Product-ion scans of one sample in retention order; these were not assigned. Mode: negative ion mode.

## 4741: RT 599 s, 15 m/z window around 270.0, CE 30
<peaks>
62.0 / 7
97.0 / 13
103.0 / 31
115.0 / 7
117.0 / 7
131.0 / 100
132.0 / 15
133.0 / 19
147.0 / 16
159.0 / 66
160.0 / 10
161.0 / 12
175.0 / 10
265.1 / 9
</peaks>

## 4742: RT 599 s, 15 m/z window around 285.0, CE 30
<peaks>
103.0 / 15
105.0 / 5
115.0 / 6
119.0 / 15
131.0 / 58
132.0 / 9
133.0 / 17
147.0 / 100
159.0 / 25
161.0 / 9
175.0 / 79
253.0 / 7
283.3 / 36
284.3 / 6
</peaks>

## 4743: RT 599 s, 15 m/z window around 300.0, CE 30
<peaks>
119.0 / 15
131.0 / 1
136.9 / 2
147.0 / 100
148.0 / 2
164.9 / 1
175.0 / 63
176.0 / 2
183.0 / 1
220.9 / 1
248.9 / 1
276.9 / 1
297.2 / 1
</peaks>

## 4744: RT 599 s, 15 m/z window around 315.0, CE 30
<peaks>
62.0 / 15
99.0 / 8
119.0 / 17
147.0 / 91
151.0 / 22
161.0 / 12
175.0 / 69
178.9 / 16
183.0 / 52
184.0 / 7
189.0 / 13
191.9 / 11
311.2 / 100
312.2 / 17
</peaks>

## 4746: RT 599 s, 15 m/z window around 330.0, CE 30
<peaks>
57.0 / 5
69.0 / 67
87.0 / 7
119.0 / 5
147.0 / 19
167.0 / 36
175.0 / 10
183.0 / 65
184.0 / 8
325.2 / 100
325.3 / 4
326.2 / 22
327.2 / 6
327.3 / 4
</peaks>

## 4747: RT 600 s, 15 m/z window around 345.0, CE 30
<peaks>
57.0 / 15
87.0 / 12
91.8 / 6
97.1 / 6
133.0 / 7
147.0 / 34
175.0 / 21
183.0 / 87
184.0 / 9
339.2 / 100
339.3 / 11
340.2 / 26
343.3 / 10
344.3 / 6
</peaks>

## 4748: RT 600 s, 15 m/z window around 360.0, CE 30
<peaks>
57.0 / 12
87.0 / 14
119.0 / 14
131.0 / 34
133.0 / 16
147.0 / 100
159.0 / 20
161.0 / 16
175.0 / 69
181.0 / 14
209.0 / 19
234.9 / 16
276.9 / 12
339.0 / 27
</peaks>

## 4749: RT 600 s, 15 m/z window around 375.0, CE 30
<peaks>
57.0 / 3
87.0 / 3
119.0 / 7
147.0 / 100
148.0 / 3
151.0 / 3
175.0 / 89
176.0 / 4
178.9 / 3
236.9 / 3
264.9 / 5
304.9 / 16
313.2 / 2
341.2 / 3
</peaks>

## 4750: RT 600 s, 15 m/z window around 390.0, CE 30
<peaks>
57.0 / 33
87.0 / 47
97.1 / 21
119.0 / 36
131.0 / 25
147.0 / 100
161.0 / 35
175.0 / 88
236.9 / 31
264.9 / 38
278.9 / 31
283.3 / 19
341.3 / 31
369.2 / 29
</peaks>

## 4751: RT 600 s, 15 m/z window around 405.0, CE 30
<peaks>
57.0 / 17
87.0 / 11
103.0 / 16
119.0 / 11
131.0 / 53
133.0 / 19
147.0 / 100
149.0 / 18
159.0 / 33
161.0 / 12
164.9 / 16
175.0 / 82
278.9 / 15
288.9 / 12
</peaks>

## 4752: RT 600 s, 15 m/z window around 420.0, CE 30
<peaks>
87.0 / 3
119.0 / 9
131.0 / 19
133.0 / 9
147.0 / 87
159.0 / 13
161.0 / 9
164.9 / 6
175.0 / 100
220.9 / 3
248.9 / 4
276.9 / 9
288.9 / 7
304.9 / 13
</peaks>

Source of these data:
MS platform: Thermo Q Exactive Orbitrap
Method: negative ion mode, C18 reversed phase
Run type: standard
Material: small molecule standard mixes
Sample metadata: sample source: standards (STD); pulldowngroup: standards; chromatography: Reversed phase; Thermo Hypersil GOLD aQ C18 (100 x 2.1mm,1.9um)
Project: The native small molecule interaction landscape of transcription factors and essential enzymes in E. coli
Repository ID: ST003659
